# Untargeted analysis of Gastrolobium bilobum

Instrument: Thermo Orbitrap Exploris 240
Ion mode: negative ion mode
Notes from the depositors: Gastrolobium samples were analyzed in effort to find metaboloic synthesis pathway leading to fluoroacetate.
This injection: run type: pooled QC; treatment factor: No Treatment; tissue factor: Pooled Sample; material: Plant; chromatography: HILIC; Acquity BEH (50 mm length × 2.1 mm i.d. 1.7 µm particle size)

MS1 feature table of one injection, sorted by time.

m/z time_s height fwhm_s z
136.8916 99 3.2e5 1 -
151.8742 100 5.2e5 1 -
227.0607 100 4.7e5 2 -
287.8111 100 3.9e5 1 -
70.9461 100 2.4e5 2 -
227.0552 100 6.2e5 2 -
254.8264 100 4.3e5 1 -
262.8129 100 3.2e5 1 -
140.9759 100 2.4e5 1 -
220.8536 100 4.8e5 1 -
94.9250 100 4.3e5 2 -
170.8481 100 3.9e5 2 -
118.9308 101 3.5e5 1 -
287.0440 101 2.9e5 1 -
371.0053 101 8.7e4 1 -
91.0241 101 4.9e4 2 -
802.6494 101 5.0e4 1 -
464.8050 101 5.5e5 2 1
550.7648 101 1.7e5 2 -
759.6688 101 8.0e4 1 1
718.6876 101 5.9e4 1 -
842.6312 101 5.2e4 1 -
632.7277 102 1.5e5 2 -
68.0016 102 1.1e5 1 -
800.6502 102 6.1e4 1 -
266.9500 102 7.0e4 2 -
843.6298 102 6.7e4 1 -
844.6300 102 6.4e4 1 -
384.8400 102 5.9e4 1 -
548.7663 102 3.7e5 2 -
716.6886 102 6.9e4 2 -
248.0331 102 6.7e4 1 -
885.6108 102 5.3e4 1 1
634.7258 102 8.0e4 2 -
801.6497 102 6.3e4 2 -
132.8678 103 3.5e5 0 -
479.1406 103 1.5e5 1 1
540.7355 103 6.2e4 1 -
538.7372 103 5.6e4 1 -
286.8536 103 1.3e5 2 -
98.9068 103 1.1e5 1 -
223.7983 103 9.8e4 1 -
454.7762 103 8.6e4 1 -
372.8124 103 6.8e4 2 -
221.8004 103 6.5e4 1 -
456.7738 103 5.9e4 1 -
242.0783 103 1.4e5 1 -
370.8150 103 1.1e5 1 -
448.8312 103 9.3e4 1 -
288.8509 103 8.2e4 1 -
532.7926 103 8.1e4 1 -
155.8741 103 2.2e5 4 -
364.8698 103 2.0e5 4 -
288.0838 103 1.7e5 1 -
462.1648 103 1.4e5 1 1
442.8127 103 9.9e4 1 -
280.9083 103 2.6e5 4 -
196.9469 103 1.7e5 4 -
149.0455 103 1.2e5 1 -
358.8511 103 1.2e5 4 -
446.1909 103 8.5e4 1 -
195.0511 104 1.9e5 2 -
182.0320 104 9.0e4 1 -
354.8411 104 8.7e4 2 -
145.9236 104 6.8e4 2 -
272.8769 104 5.2e4 2 -
162.8392 104 1.1e5 2 -
172.8679 104 8.1e4 4 -
182.8967 104 6.0e4 4 -
204.0302 104 4.4e5 1 -
203.0224 104 2.1e5 1 -
160.8421 104 9.6e4 3 -
270.8796 104 7.9e4 4 -
156.0666 104 7.3e4 1 -
249.0953 104 1.2e5 1 -
239.0665 104 1.0e5 1 -
100.9336 104 4.0e5 6 -
279.0834 104 3.3e5 1 1
296.0736 104 3.0e5 1 1
218.0306 104 1.7e5 2 -
143.0462 104 1.4e5 1 -
165.0225 104 1.1e5 1 -
306.0579 104 5.7e4 1 -
158.0459 104 5.6e4 2 -
147.0663 104 5.5e4 1 -
187.0193 104 5.4e4 2 -
236.0880 104 5.4e4 1 -
133.0506 104 4.3e5 1 1
347.0709 104 1.6e5 1 1
185.0222 104 1.4e5 5 -
411.1064 104 1.1e5 1 -
284.0753 104 6.8e4 1 -
317.0207 104 5.9e4 1 -
232.1189 104 5.8e4 2 -
272.0646 104 5.4e4 1 -
100.0040 104 5.0e4 2 -
144.9235 105 4.3e5 6 -
235.9261 105 2.6e5 15 -
421.1351 105 1.8e5 1 1
197.0667 105 1.3e5 1 -
